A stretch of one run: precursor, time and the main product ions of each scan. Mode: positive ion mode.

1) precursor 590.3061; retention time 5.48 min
Peak m/z: 421.320 360.873 355.089 316.023 314.178 264.140 264.037 184.074 165.091 164.930 137.044 121.995 120.080 104.110
Relative intensity: 12 14 10 10 11 11 10 100 10 12 12 11 12 12

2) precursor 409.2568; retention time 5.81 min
Peak m/z: 409.257 336.225 335.216 320.066 309.143 269.132 257.113 255.176 184.077 179.071 145.100 121.099 105.072 77.039
Relative intensity: 100 8 7 8 8 7 7 8 10 11 7 8 7 7

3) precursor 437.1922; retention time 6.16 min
Peak m/z: 437.192 368.084 310.178 306.026 303.116 295.207 213.132 184.072 179.091 156.079 127.036 126.153 121.066 101.951
Relative intensity: 100 11 10 10 10 10 10 24 9 9 11 9 10 10

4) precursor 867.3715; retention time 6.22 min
Peak m/z: 603.519 463.034 457.259 455.169 454.172 453.231 453.166 437.187 415.215 350.821 277.013 224.094 184.072 129.055
Relative intensity: 11 8 8 10 26 12 100 8 12 7 8 8 18 7

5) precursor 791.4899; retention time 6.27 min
Peak m/z: 652.540 651.529 650.535 605.555 437.198 412.263 409.248 408.245 407.240 406.226 189.097 184.075 179.063 169.001
Relative intensity: 11 12 7 11 12 6 16 27 100 6 6 21 6 6

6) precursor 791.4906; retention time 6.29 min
Peak m/z: 653.545 652.531 651.532 605.554 603.531 411.205 408.305 408.243 407.240 405.219 237.112 184.075 120.049 105.070
Relative intensity: 7 15 22 6 11 6 7 26 100 16 7 20 6 6

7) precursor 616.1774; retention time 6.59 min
Peak m/z: 616.176 614.188 558.161 557.221 557.162 406.148 347.256 314.275 313.273 290.145 184.072 163.093 150.069 104.104
Relative intensity: 100 7 11 8 34 6 6 7 7 6 7 6 6 6

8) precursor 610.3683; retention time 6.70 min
Peak m/z: 610.370 557.188 436.306 435.307 304.182 241.191 186.080 185.074 184.097 184.073 169.164 147.116 87.103 86.101
Relative intensity: 11 12 13 11 10 10 10 17 11 100 10 10 11 12

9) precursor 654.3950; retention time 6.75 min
Peak m/z: 654.397 618.373 617.179 616.236 616.175 557.168 496.326 333.202 313.285 185.077 184.073 126.013 124.999 104.105
Relative intensity: 5 10 8 4 32 5 6 6 8 13 100 4 5 5

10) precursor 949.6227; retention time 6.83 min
Peak m/z: 946.570 936.521 910.538 646.474 518.319 498.342 497.340 496.392 496.340 459.253 185.074 184.075 105.109 104.105
Relative intensity: 5 6 5 5 31 5 23 8 100 6 7 27 7 7

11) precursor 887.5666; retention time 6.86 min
Peak m/z: 884.538 629.538 628.543 627.533 626.532 625.522 544.332 519.331 518.321 459.253 457.111 341.303 313.275 184.072
Relative intensity: 17 21 56 100 21 19 24 23 76 21 18 50 23 94

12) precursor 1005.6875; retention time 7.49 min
Peak m/z: 668.383 661.373 649.526 548.350 547.356 546.349 546.294 526.414 526.381 525.370 524.431 524.369 184.073 104.107
Relative intensity: 10 7 7 10 9 21 10 8 9 27 10 100 10 15

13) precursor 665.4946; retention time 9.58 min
Peak m/z: 665.498 661.337 606.389 474.317 409.264 370.655 353.228 313.289 311.064 185.138 153.101 119.086 119.065 97.104
Relative intensity: 100 10 8 9 10 9 15 9 8 9 9 8 10 11

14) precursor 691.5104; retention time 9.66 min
Peak m/z: 691.513 689.509 688.494 549.486 535.467 409.255 363.210 354.243 340.300 339.288 209.108 184.071 139.078 115.074
Relative intensity: 100 17 18 19 14 28 15 14 16 23 13 14 15 13

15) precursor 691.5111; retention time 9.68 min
Peak m/z: 691.513 689.484 688.470 569.331 549.361 353.221 340.293 289.126 255.820 245.227 184.073 163.110 115.079 109.103
Relative intensity: 100 24 17 15 13 22 17 13 13 16 44 15 15 16

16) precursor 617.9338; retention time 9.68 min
Peak m/z: 615.444 581.298 560.378 555.912 528.517 397.385 305.157 291.164 255.264 210.128 191.070 144.083 133.082 123.122
Relative intensity: 100 13 13 15 15 18 14 17 13 20 14 13 15 15

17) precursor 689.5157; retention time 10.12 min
Peak m/z: 689.520 687.538 687.470 686.448 575.925 409.254 383.291 337.268 294.259 290.134 283.255 197.116 147.123 53.939
Relative intensity: 100 9 10 8 8 7 7 7 8 7 8 7 8 7

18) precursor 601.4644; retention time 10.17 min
Peak m/z: 601.465 599.551 598.675 557.493 525.788 372.276 363.117 331.134 298.269 293.210 269.296 210.122 201.124 133.089
Relative intensity: 100 6 7 7 7 6 7 7 6 6 6 6 6 7

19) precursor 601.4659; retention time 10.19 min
Peak m/z: 601.464 599.587 599.469 587.161 320.257 305.189 229.115 165.122 163.148 155.011 127.145 124.086 115.077 87.045
Relative intensity: 100 12 16 13 10 11 11 12 11 11 10 16 12 11

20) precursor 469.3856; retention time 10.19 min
Peak m/z: 469.387 466.539 422.330 417.381 348.327 242.289 223.149 221.226 159.119 137.133 132.053 118.125 113.094 83.084
Relative intensity: 100 9 8 8 8 9 9 8 9 8 9 8 8 8

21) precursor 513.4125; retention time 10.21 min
Peak m/z: 513.413 469.348 462.910 448.365 413.702 387.193 265.169 237.112 173.130 144.074 138.117 111.078 109.105 95.086
Relative intensity: 100 3 4 3 3 3 3 3 3 3 3 3 3 3

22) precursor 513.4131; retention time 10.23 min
Peak m/z: 513.413 421.795 383.358 369.066 321.251 312.117 285.276 283.174 256.267 230.122 219.960 211.089 133.087 107.086
Relative intensity: 100 3 2 2 3 2 3 2 4 2 2 2 2 3

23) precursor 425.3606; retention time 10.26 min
Peak m/z: 425.361 383.252 325.332 296.271 255.154 245.116 229.865 192.176 184.077 165.125 127.082 123.118 109.105 77.037
Relative intensity: 100 5 5 6 5 5 7 6 5 5 7 5 6 5

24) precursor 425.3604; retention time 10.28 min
Peak m/z: 425.359 423.153 344.391 322.310 314.189 191.010 166.058 158.998 130.098 104.069 93.073 91.055 81.067 77.037
Relative intensity: 100 5 5 5 5 5 6 5 5 5 6 5 5 5

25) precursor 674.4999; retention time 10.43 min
Peak m/z: 674.502 672.481 671.476 670.471 558.441 391.255 387.200 349.240 335.216 289.098 230.091 227.139 137.142 111.118
Relative intensity: 100 22 32 16 13 21 14 12 18 12 14 12 12 16

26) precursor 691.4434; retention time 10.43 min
Peak m/z: 691.443 689.483 688.471 687.504 687.432 633.466 628.457 576.345 418.298 339.287 307.191 252.098 251.091 248.031
Relative intensity: 14 61 100 13 19 17 24 14 13 13 18 14 15 13

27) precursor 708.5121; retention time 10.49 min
Peak m/z: 708.506 665.462 664.457 663.455 609.399 608.394 607.392 553.339 552.332 551.402 551.329 496.270 495.266 439.204
Relative intensity: 5 11 49 69 13 42 100 5 35 4 76 12 48 6

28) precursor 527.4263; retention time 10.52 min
Peak m/z: 527.427 525.469 525.425 483.368 431.384 412.331 394.710 383.328 382.328 357.159 249.124 202.035 184.092 172.124
Relative intensity: 100 12 24 9 9 10 12 14 9 10 10 10 10 10

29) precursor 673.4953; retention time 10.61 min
Peak m/z: 673.497 671.551 671.481 670.463 669.920 341.309 311.231 279.233 184.076 147.117 133.103 124.101 123.067 95.088
Relative intensity: 100 16 14 19 11 13 10 10 11 10 10 12 10 10

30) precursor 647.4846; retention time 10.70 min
Peak m/z: 647.484 645.470 599.532 595.314 591.460 507.354 401.362 392.247 391.234 351.253 336.224 335.219 203.187 195.122
Relative intensity: 100 9 5 5 6 5 5 5 8 4 6 11 5 4

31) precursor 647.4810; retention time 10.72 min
Peak m/z: 647.482 645.559 645.465 644.481 491.455 422.348 403.186 391.241 336.219 335.217 313.275 193.152 133.066 81.072
Relative intensity: 100 5 23 6 5 5 5 14 5 20 8 5 5 7

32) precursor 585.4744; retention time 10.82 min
Peak m/z: 585.469 583.519 583.458 529.460 347.153 303.151 254.289 201.155 175.108 175.032 165.089 164.956 137.094 124.086
Relative intensity: 100 13 14 14 17 14 15 18 15 15 13 13 14 16

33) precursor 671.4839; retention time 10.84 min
Peak m/z: 671.483 605.479 534.426 391.244 389.227 339.294 335.219 333.209 229.143 225.104 187.153 109.105 109.078 105.067
Relative intensity: 100 5 5 9 11 14 6 11 7 6 5 5 5 5

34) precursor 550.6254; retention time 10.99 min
Peak m/z: 550.627 548.504 547.414 547.378 517.443 337.158 242.285 225.110 169.102 157.104 153.094 144.102 109.080 95.090
Relative intensity: 100 9 10 10 9 9 11 9 9 9 12 9 10 11

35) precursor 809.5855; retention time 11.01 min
Peak m/z: 809.588 806.545 749.519 625.521 623.497 621.471 530.502 208.005 203.127 185.080 184.073 146.982 87.046 86.096
Relative intensity: 8 14 9 8 8 8 6 8 11 9 100 11 7 8

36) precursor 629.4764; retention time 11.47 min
Peak m/z: 629.478 627.472 626.445 569.254 567.472 551.556 377.207 373.234 317.209 249.814 169.196 111.083 101.096 100.080
Relative intensity: 100 9 7 7 7 7 7 9 10 8 7 8 7 8

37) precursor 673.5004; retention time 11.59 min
Peak m/z: 673.504 671.615 670.911 670.612 612.422 609.312 389.228 341.682 341.312 335.222 333.201 323.167 124.048 117.093
Relative intensity: 100 22 10 26 11 10 13 10 10 17 25 10 11 10

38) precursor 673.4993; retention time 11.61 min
Peak m/z: 673.498 671.617 671.445 670.607 670.485 669.927 530.365 389.230 336.210 335.215 333.202 289.247 203.127 171.101
Relative intensity: 100 29 11 46 10 9 8 15 10 9 14 8 9 9

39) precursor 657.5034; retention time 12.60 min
Peak m/z: 657.505 643.298 589.434 432.003 417.237 390.233 374.229 320.227 319.227 317.199 282.318 245.071 243.279 157.044
Relative intensity: 100 13 11 15 12 11 12 11 18 13 17 14 12 12

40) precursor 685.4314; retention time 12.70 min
Peak m/z: 685.432 683.582 683.522 682.499 342.173 319.044 317.212 309.281 295.118 245.974 167.071 151.151 129.093 117.105
Relative intensity: 100 16 36 12 13 11 12 12 14 12 13 14 13 15

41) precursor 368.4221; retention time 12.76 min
Peak m/z: 368.421 324.369 324.325 317.249 308.159 293.218 249.141 222.118 190.092 173.126 171.199 137.053 109.102 95.085
Relative intensity: 100 9 11 10 9 10 9 9 8 8 9 8 11 10

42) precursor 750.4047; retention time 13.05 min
Peak m/z: 713.381 712.374 711.456 711.374 710.377 709.379 708.113 473.170 320.826 265.094 239.139 191.141 184.068 152.079
Relative intensity: 14 29 12 72 33 100 10 11 13 12 11 12 20 11

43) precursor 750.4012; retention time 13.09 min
Peak m/z: 747.485 712.376 711.379 710.375 709.374 376.822 361.275 340.006 331.122 179.989 155.010 123.131 109.103 87.063
Relative intensity: 11 37 46 47 100 12 17 11 11 11 13 12 11 11

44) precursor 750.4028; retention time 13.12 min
Peak m/z: 712.379 711.379 710.463 710.377 709.379 708.868 571.460 525.308 422.213 228.901 184.074 147.986 121.105 107.088
Relative intensity: 24 37 7 41 100 7 7 7 9 7 10 9 7 9

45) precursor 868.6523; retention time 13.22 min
Peak m/z: 866.567 812.609 811.688 811.608 810.688 810.603 807.510 641.505 553.244 422.893 226.954 185.079 184.104 184.073
Relative intensity: 11 14 7 23 6 45 9 6 6 7 6 7 7 100

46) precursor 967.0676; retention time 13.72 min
Peak m/z: 923.018 922.013 921.897 908.443 898.411 844.623 834.778 825.089 802.194 751.140 438.287 271.024 122.044 112.055
Relative intensity: 16 100 16 14 13 13 13 15 15 13 14 18 12 17

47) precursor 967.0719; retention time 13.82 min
Peak m/z: 924.014 923.010 922.011 816.234 811.284 804.543 785.337 693.653 563.852 463.192 446.826 410.151 323.335 212.978
Relative intensity: 14 26 100 10 12 9 12 9 9 12 12 10 10 10

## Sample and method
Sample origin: Mus musculus
Acquired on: maXis
Sample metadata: sex: female; method: extraction ethanol-water (9:1); C18 positive ESI; genotype: specific pathogen free; extract: ethanol-water (9:1); health: healthy
Project: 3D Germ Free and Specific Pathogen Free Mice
